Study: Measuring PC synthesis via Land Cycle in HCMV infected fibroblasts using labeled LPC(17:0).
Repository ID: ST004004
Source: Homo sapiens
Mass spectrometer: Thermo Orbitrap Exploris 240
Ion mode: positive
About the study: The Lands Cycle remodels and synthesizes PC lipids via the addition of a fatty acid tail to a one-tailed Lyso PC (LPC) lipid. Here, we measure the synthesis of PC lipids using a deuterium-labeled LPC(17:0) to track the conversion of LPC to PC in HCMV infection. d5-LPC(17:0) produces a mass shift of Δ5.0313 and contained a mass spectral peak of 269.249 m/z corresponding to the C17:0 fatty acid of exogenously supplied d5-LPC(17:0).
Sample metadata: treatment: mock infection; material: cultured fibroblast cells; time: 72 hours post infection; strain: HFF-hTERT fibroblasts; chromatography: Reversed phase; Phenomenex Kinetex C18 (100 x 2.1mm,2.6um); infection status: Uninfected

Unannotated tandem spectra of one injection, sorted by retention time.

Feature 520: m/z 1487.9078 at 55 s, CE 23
TOP:
161.9386	186.1204	240.0442	323.1003	344.1296	717.7670	735.7507	815.1495	1031.2164

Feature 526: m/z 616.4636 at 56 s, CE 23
TOP:
88.9782	147.1359	157.8761	173.1000	177.1122	180.8245	300.3039	399.1736	428.2191

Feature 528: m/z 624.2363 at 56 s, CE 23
TOP:
101.8802	105.0496	286.3440	295.1044	339.3531

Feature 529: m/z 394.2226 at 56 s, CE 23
TOP:
68.0677	73.0128	103.0325	126.8934	150.8298	218.1913	365.4164	380.7303

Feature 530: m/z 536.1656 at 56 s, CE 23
TOP:
299.0622	415.0367
HIGH:
76.8714	119.9299	160.0645	209.8951	281.0502	471.7714	503.1079	506.1018

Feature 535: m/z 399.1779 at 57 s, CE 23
TOP:
399.1777
LOW:
79.1087	164.9791	204.1621	262.1375	263.7065	304.8310

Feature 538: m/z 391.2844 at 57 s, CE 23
TOP:
53.0687	60.0079	88.9782	106.0913	197.0504

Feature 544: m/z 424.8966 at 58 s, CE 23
TOP:
186.9294	329.8323	405.1046

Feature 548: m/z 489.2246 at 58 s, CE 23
TOP:
489.2244
MID:
66.0365	77.8989	204.0223	206.2233	300.2646	466.0616

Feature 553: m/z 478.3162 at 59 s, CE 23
TOP:
50.9934	54.9725	101.9899	101.9944	175.9787

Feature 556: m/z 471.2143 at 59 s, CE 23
TOP:
471.2159
HIGH:
103.0947	252.0547	292.0208	332.3056	408.2309
MID:
70.0189

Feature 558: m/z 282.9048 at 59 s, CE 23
TOP:
59.0186	81.9916	202.9540

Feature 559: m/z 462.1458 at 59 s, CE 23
TOP:
52.0518	57.0544	59.9863	64.9442	75.8977	103.9910	118.8756	190.2286	218.9376

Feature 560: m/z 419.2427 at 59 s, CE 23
TOP:
171.7937	216.9471	354.2154	363.2726	392.3416	415.0997

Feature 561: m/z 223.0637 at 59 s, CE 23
TOP:
223.0638
MID:
49.9915	61.8869	136.0282

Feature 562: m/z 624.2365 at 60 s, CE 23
TOP:
85.3392	87.7005	118.4193	145.4584	151.1997	280.6693

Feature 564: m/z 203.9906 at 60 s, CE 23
TOP:
203.9904
MID:
86.0904	137.9837	171.7939

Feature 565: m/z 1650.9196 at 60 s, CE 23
TOP:
171.7168	182.3006	184.1081	231.9059	265.4452	493.3251	524.9734	581.8159	635.1790	654.7578

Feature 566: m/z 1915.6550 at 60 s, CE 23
TOP:
160.4729	162.7981	183.8938	232.0880	232.1618	263.8249	282.7745	474.9957	889.0624	1249.7518

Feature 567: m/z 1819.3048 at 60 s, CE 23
TOP:
155.0999	202.0886	227.9885	262.0022	288.5760	390.6600	398.1021	601.6164	1302.5582	1672.9407

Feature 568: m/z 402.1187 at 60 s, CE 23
TOP:
118.1176	174.1500	264.1877	265.1651	350.3683

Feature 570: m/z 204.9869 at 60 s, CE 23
TOP:
204.9870
MID:
69.0303	88.9784	196.0817

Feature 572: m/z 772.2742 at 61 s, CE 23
TOP:
80.9479	202.0887	206.0972	239.0952	283.2011	295.1036	372.9703	421.2479

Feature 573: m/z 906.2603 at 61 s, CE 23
TOP:
355.0712	429.0905
HIGH:
109.8685	207.2013	233.2209	239.0952	305.8844

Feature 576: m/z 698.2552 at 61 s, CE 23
TOP:
78.0447	221.0852	239.0944	244.0977	284.3164	295.1033	369.1210	377.7162	452.4653
HIGH:
151.8473

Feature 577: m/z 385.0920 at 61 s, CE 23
TOP:
385.0910
MID:
56.9293	66.0426	137.0179	160.0331	243.9490

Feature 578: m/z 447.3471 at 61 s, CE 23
TOP:
59.0814	168.9081	232.1312	306.8566

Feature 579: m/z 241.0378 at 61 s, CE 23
TOP:
59.6275	59.6296	62.0644	76.0126	102.8188	124.1955	125.4940	132.7593	188.3386	223.1300

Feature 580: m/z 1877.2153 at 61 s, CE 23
TOP:
483.7067	609.3184	737.9507	1055.9807	1841.9636

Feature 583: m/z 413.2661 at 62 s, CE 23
TOP:
413.2673
HIGH:
90.6538
MID:
56.6344	98.4550	127.5728	150.8159	170.5077	199.5862	258.4861
